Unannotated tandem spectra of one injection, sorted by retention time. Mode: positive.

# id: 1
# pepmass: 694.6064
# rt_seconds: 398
114.067 ... 67%
136.038 ... 39%
190.904 ... 61%
200.952 ... 47%
312.934 ... 40%
366.363 ... 35%
374.977 ... 40%
440.331 ... 48%
447.740 ... 49%
452.854 ... 39%
461.723 ... 37%
675.608 ... 100%
677.556 ... 42%
677.606 ... 82%

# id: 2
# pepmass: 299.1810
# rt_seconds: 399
80.904 ... 73%
147.008 ... 56%
154.096 ... 49%
252.008 ... 60%
256.133 ... 53%
269.099 ... 56%
270.900 ... 38%
280.239 ... 100%
296.966 ... 42%

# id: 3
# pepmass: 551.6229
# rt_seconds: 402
80.945 ... 100%
107.965 ... 53%
175.003 ... 74%
199.001 ... 61%
268.051 ... 67%
282.262 ... 68%
333.265 ... 60%
411.015 ... 84%
415.278 ... 60%
437.301 ... 89%
439.830 ... 93%
469.977 ... 54%
506.767 ... 56%
549.350 ... 58%

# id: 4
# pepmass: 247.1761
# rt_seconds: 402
80.945 ... 7%
124.086 ... 100%
148.080 ... 5%
165.113 ... 5%
189.114 ... 5%
206.141 ... 8%
207.153 ... 6%
214.872 ... 4%

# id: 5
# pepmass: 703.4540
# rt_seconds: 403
80.947 ... 27%
151.069 ... 11%
281.049 ... 17%
356.074 ... 13%
422.106 ... 11%
433.691 ... 11%
475.397 ... 11%
538.975 ... 11%
599.995 ... 11%
607.406 ... 11%
611.132 ... 11%
644.027 ... 20%
676.679 ... 12%
703.450 ... 100%

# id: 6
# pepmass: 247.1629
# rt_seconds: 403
80.948 ... 9%
118.965 ... 5%
124.086 ... 100%
125.091 ... 12%
148.087 ... 8%
148.142 ... 7%
148.196 ... 5%
182.971 ... 7%
190.114 ... 6%
200.960 ... 6%
206.143 ... 6%
229.118 ... 6%

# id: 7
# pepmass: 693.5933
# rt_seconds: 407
216.925 ... 25%
268.855 ... 28%
283.063 ... 23%
397.827 ... 18%
439.320 ... 30%
440.322 ... 23%
442.845 ... 22%
467.882 ... 18%
566.766 ... 20%
568.935 ... 22%
675.605 ... 100%
676.597 ... 46%
677.591 ... 40%
691.595 ... 28%

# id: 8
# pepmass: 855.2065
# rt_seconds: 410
223.059 ... 5%
285.014 ... 4%
297.090 ... 5%
299.059 ... 4%
299.086 ... 4%
355.075 ... 8%
356.072 ... 7%
357.071 ... 10%
358.069 ... 4%
371.106 ... 8%
372.105 ... 6%
373.099 ... 4%
431.088 ... 5%
855.205 ... 100%

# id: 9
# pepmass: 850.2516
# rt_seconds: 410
281.052 ... 19%
297.080 ... 23%
299.060 ... 30%
341.018 ... 29%
355.069 ... 100%
356.074 ... 39%
357.065 ... 30%
359.027 ... 23%
371.103 ... 48%
372.106 ... 34%
373.099 ... 25%
430.098 ... 25%
445.118 ... 44%
446.123 ... 25%

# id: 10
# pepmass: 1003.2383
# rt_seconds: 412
281.049 ... 13%
299.070 ... 11%
300.056 ... 11%
342.031 ... 11%
357.064 ... 13%
371.105 ... 24%
372.119 ... 17%
373.106 ... 14%
408.720 ... 11%
431.104 ... 15%
630.078 ... 11%
805.865 ... 12%
858.892 ... 11%
1003.239 ... 100%

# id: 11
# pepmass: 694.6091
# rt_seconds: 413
80.948 ... 15%
156.017 ... 11%
200.864 ... 12%
237.054 ... 14%
243.981 ... 11%
288.927 ... 11%
320.816 ... 15%
433.175 ... 11%
482.201 ... 11%
511.399 ... 13%
633.330 ... 13%
675.602 ... 13%
676.608 ... 36%
694.615 ... 100%

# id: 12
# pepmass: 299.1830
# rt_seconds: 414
83.022 ... 14%
90.974 ... 8%
108.963 ... 10%
214.075 ... 7%
253.176 ... 11%
268.111 ... 8%
297.164 ... 9%
299.186 ... 100%

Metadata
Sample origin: Homo sapiens
MS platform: maXis
Sample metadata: run type: standard
Study: DrugMetabolism
Tags: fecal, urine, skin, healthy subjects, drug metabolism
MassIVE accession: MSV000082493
